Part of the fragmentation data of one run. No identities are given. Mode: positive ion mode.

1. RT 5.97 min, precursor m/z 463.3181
133.083 429
133.980 368
134.095 359
144.077 999
178.039 465
195.083 315
219.095 333
221.147 421
247.205 359
291.247 307
292.236 315
294.139 473
330.212 333
366.740 403
387.264 561
397.239 342
420.210 342
430.516 359
441.732 368
442.188 394
452.289 596
452.793 438
458.805 491
460.264 421
460.332 368
460.760 482
461.284 429
461.806 368

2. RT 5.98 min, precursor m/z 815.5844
157.108 926
211.136 636
226.956 799
247.205 709
270.980 636
287.142 817
292.237 999
371.162 454
383.860 727
472.244 763
491.274 709
494.123 672
504.909 781
507.147 727
515.323 709
561.838 781
575.033 799
637.482 763
637.703 636
679.365 781
682.039 709
707.336 727
759.371 690

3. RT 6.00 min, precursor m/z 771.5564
128.953 924
158.957 867
259.110 791
291.159 848
321.801 791
379.087 735
391.198 735
430.933 735
431.160 697
438.826 791
456.842 660
458.852 754
477.735 697
480.889 999
491.288 867
497.096 660
507.990 867
516.209 697
581.882 660
638.609 678
694.796 867
707.077 735
732.264 716
764.315 867
769.440 697
769.716 754

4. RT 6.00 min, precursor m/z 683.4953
170.095 333
187.111 324
194.936 387
215.087 369
226.947 999
259.117 378
320.015 441
360.894 360
402.229 324
426.347 378
438.235 369
497.767 396
508.794 324
512.260 378
517.322 378
520.214 342
535.531 351
569.791 423
578.604 360
589.985 513
597.355 396
614.352 324
626.775 369
652.366 486
666.029 441
681.422 324

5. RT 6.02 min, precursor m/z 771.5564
182.983 690
200.093 555
216.932 592
226.954 999
242.934 617
244.123 530
255.019 567
338.146 567
356.915 530
371.159 543
396.866 690
429.294 530
465.229 543
564.842 617
584.285 579
586.374 851
604.810 666
623.869 555
628.714 777
644.733 703
651.939 543
685.368 530
688.582 592
702.749 592
724.240 555
725.424 567
727.929 678
739.513 530

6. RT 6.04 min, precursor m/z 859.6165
112.154 336
226.947 999
227.135 345
288.151 531
362.984 495
366.096 354
371.162 371
398.231 371
431.139 345
443.315 416
491.256 363
494.172 345
553.632 389
582.107 363
681.930 442
686.875 345
699.713 389
715.781 398
722.131 398
727.043 371
727.456 371
791.791 389
800.027 424
805.762 389
815.697 407
855.581 663
856.327 486
856.586 769

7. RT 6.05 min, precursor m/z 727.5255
135.002 833
148.002 999
186.084 874
215.101 895
261.145 874
265.170 812
331.171 728
340.198 770
359.204 770
375.196 999
406.189 937
504.283 937
512.854 833
580.562 833
586.774 791
588.757 728
592.016 916
610.023 937
616.232 791
617.324 833
617.596 812
628.514 728
643.071 895
651.039 770
716.612 999
723.560 770
725.354 833
725.477 958

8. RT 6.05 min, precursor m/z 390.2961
166.080 888
191.145 555
215.028 721
218.106 777
222.110 999
317.048 625
337.981 819
349.180 527
351.131 527
352.811 666

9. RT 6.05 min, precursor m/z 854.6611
100.110 402
133.085 471
165.125 471
219.124 448
226.950 597
237.791 666
243.937 459
247.210 999
282.861 551
291.225 425
372.163 574
424.856 540
488.873 414
500.531 471
523.282 402
552.831 517
623.078 643
662.862 620
663.068 505
670.771 471
749.237 482
811.829 402
813.565 425
837.569 505
838.559 747
852.726 436

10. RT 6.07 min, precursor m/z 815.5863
293.234 556
376.206 569
385.186 556
431.082 531
506.323 657
596.300 657
611.248 569
612.814 569
621.460 531
633.429 594
645.375 632
690.752 822
720.678 670
727.495 632
734.554 581
740.071 657
748.732 556
749.124 594
763.055 645
806.254 569
810.888 543
811.567 859
812.219 696
812.530 771
812.575 759
812.652 607
813.064 999
813.572 986

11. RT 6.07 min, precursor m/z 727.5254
161.018 691
218.077 617
226.957 735
259.110 602
375.207 676
408.869 617
441.904 646
451.062 602
479.255 646
494.818 602
506.735 661
507.286 793
524.311 617
540.474 602
601.194 720
602.795 676
628.580 588
635.113 793
641.352 999
649.451 632
662.530 705
674.347 602
692.463 661
700.846 632
715.372 602
723.517 691
724.521 940
725.183 632

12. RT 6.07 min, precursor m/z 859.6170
158.957 699
177.114 650
226.946 599
246.108 599
273.216 583
301.141 599
302.981 666
342.125 583
509.984 999
520.954 599
545.371 633
567.532 650
629.214 699
691.615 749
705.363 650
760.167 716
761.270 666
769.243 650
771.483 633
797.570 650
812.958 699
816.150 599
816.406 650
816.867 616
839.096 599
839.569 716
842.818 683
856.607 616

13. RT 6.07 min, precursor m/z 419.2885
128.157 339
133.084 386
146.977 386
177.119 349
183.096 537
188.101 547
200.105 358
212.062 462
232.093 367
258.143 377
287.152 433
345.708 377
347.172 358
348.140 424
354.181 415
370.185 330
375.191 396
382.773 471
388.083 349
393.930 462
401.243 330
416.243 999
416.286 565
416.749 792
417.240 688
417.432 518
417.741 500

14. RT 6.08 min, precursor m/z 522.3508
138.018 54
150.084 45
157.093 45
209.079 45
223.095 131
224.098 44
237.101 46
240.120 57
264.122 190
266.131 82
280.117 61
282.127 44
298.134 50
321.143 49
339.139 50
375.010 48
405.977 46
406.182 999
407.184 362
431.139 47
432.282 46
450.279 55
479.167 46
485.302 51
504.292 67
516.489 53
518.776 46
520.277 107

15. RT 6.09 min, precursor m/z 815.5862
128.953 463
158.959 494
216.098 494
226.948 452
247.203 441
273.193 547
278.896 547
305.077 515
435.153 799
494.270 557
505.307 463
522.295 505
661.721 452
672.325 505
681.328 441
688.688 526
705.712 452
723.818 452
728.343 599
738.470 473
745.077 505
767.714 515
771.457 463
772.563 568
779.509 515
800.788 526
811.544 999
811.565 547

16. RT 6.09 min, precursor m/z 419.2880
145.968 406
146.946 439
185.081 461
188.106 538
199.087 384
243.120 395
257.156 428
260.091 505
263.873 549
276.051 593
287.142 549
304.160 670
306.905 472
320.930 549
331.179 395
332.168 450
350.892 604
351.274 406
357.022 527
361.182 461
380.185 450
383.147 483
394.744 494
408.274 615
412.725 494
416.245 955
416.750 999
417.243 439

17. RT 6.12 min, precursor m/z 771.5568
498.897 653
750.508 567
767.533 999

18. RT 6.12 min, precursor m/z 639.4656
132.989 680
186.088 694
201.111 666
215.096 708
246.102 805
271.180 624
283.119 569
287.147 569
309.095 597
318.209 597
322.733 749
363.978 735
381.132 930
387.452 763
390.250 624
416.778 610
462.268 569
463.296 846
485.140 583
526.807 597
548.461 569
553.301 999
554.309 944
601.379 597
612.272 638
628.171 722
637.377 930
637.819 569

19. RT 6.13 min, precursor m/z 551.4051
111.050 514
156.080 800
169.144 728
171.096 557
185.075 500
193.010 643
199.091 957
220.940 500
227.195 600
243.123 628
259.123 685
304.139 571
371.799 528
419.749 585
425.226 999
460.836 571
465.242 500
466.045 714
474.365 899
480.871 542
504.283 528
506.311 585
530.302 514
548.344 671

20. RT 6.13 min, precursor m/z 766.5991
90.061 505
121.064 550
149.094 539
169.991 539
175.101 629
208.142 449
221.162 550
226.956 494
237.113 707
247.202 999
273.225 449
291.220 427
291.243 685
382.781 494
424.902 517
427.145 472
428.174 449
532.495 449
570.138 483
632.393 505
644.137 427
647.303 505
658.229 460
683.761 472
703.477 539
710.250 449
742.406 472
766.603 966

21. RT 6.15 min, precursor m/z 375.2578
155.069 350
156.074 521
157.095 444
173.048 376
177.119 393
196.124 350
197.023 316
243.921 359
297.673 495
300.140 547
303.113 393
304.136 419
329.988 419
331.972 350
372.223 444
372.718 845
372.847 350
373.169 359
373.214 999
373.724 384

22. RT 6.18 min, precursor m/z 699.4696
277.184 654
292.889 637
306.176 775
312.870 964
370.829 706
421.193 775
424.892 775
430.912 689
441.159 792
445.824 999
476.830 654
479.206 775
605.740 706
612.198 671
655.377 603
656.370 689
677.012 637
692.991 620
695.870 999
697.458 413

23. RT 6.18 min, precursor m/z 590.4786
94.086 541
133.087 541
165.092 561
177.116 500
194.081 928
205.041 500
236.920 387
243.132 622
257.118 398
287.145 479
303.144 775
322.132 469
331.178 663
341.815 428
347.171 438
360.202 561
407.188 387
464.181 856
474.284 816
475.853 387
480.989 428
509.267 724
515.332 571
523.284 500
573.399 999
574.398 602
575.433 449
582.304 418

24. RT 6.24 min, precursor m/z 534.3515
163.091 162
194.081 999
202.241 176
242.906 176
254.898 156
288.107 166
292.233 138
294.124 152
306.114 183
308.147 356
309.153 228
324.140 259
330.202 446
348.209 211
360.289 162
380.167 242
381.171 176
393.819 138
402.859 183
444.278 394
445.954 190
462.281 439
463.288 194
516.296 145
517.303 173
520.036 245
532.389 149
532.513 169

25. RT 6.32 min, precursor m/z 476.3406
160.083 594
183.921 742
194.078 594
195.080 526
216.118 554
245.163 540
247.174 702
248.170 634
250.099 864
252.118 877
270.855 513
308.154 486
337.162 486
344.220 999
345.228 634
353.144 540
360.894 675
362.253 567
370.886 540
382.858 769
413.004 702
415.182 486
417.253 526
458.284 554
460.272 540
466.728 634
473.187 689
473.269 702

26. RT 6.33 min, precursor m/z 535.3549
136.040 142
137.044 126
138.046 130
194.078 373
258.876 151
267.082 185
294.130 999
294.220 148
295.149 268
308.148 145
310.126 475
325.136 145
330.203 176
333.315 142
344.217 947
362.244 228
366.150 231
366.191 166
367.147 200
380.163 160
430.912 154
444.273 244
447.207 145
462.279 641
463.286 237
469.807 133
489.960 133
517.288 262

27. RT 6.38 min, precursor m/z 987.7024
176.068 16
225.073 23
260.258 24
294.133 45
310.128 18
344.218 27
366.151 94
367.158 25
434.256 22
463.287 32
465.547 18
476.297 163
477.212 21
481.290 18
516.293 39
517.296 21
533.583 21
533.786 16
534.068 18
534.305 999
535.306 400
536.306 117
556.275 25
764.512 17
818.220 24
845.471 19
874.227 20
919.887 19

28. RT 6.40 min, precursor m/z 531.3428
176.066 51
194.078 122
213.073 54
238.104 32
267.081 54
286.126 27
294.130 659
295.135 80
310.125 196
311.127 29
340.181 22
344.219 214
345.221 54
362.229 83
366.152 795
367.153 77
378.194 23
380.170 27
444.271 336
445.272 61
462.281 999
463.286 158
494.310 133
495.314 92
516.292 302
517.295 69
522.279 21
529.377 32

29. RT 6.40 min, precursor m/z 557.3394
160.032 664
161.038 155
214.043 71
216.062 182
260.087 120
283.159 74
287.786 74
288.927 85
300.144 70
302.898 79
331.228 79
344.876 81
370.193 104
384.210 999
385.215 458
427.234 71
466.269 117
471.262 77
484.263 264
485.264 119
489.361 74
498.288 81
524.064 88
525.236 79
538.326 76
539.294 73
554.356 87
555.241 71

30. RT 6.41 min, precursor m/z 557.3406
160.035 362
192.098 98
200.040 116
216.059 201
252.139 108
260.089 100
288.925 144
298.179 96
311.215 102
332.400 98
370.196 120
377.875 102
384.211 999
385.216 252
388.122 96
394.191 100
406.149 112
408.225 104
428.660 94
436.215 108
450.205 128
484.263 462
498.284 96
501.895 98
536.498 100
537.143 96
538.273 210
554.364 165

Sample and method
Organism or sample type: Cyanobacteria
MS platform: maXis
Preparation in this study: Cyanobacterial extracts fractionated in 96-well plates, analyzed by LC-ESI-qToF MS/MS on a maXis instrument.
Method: LC-ESI-qToF MS/MS, maXis
Study: Cyanobacteria
Repository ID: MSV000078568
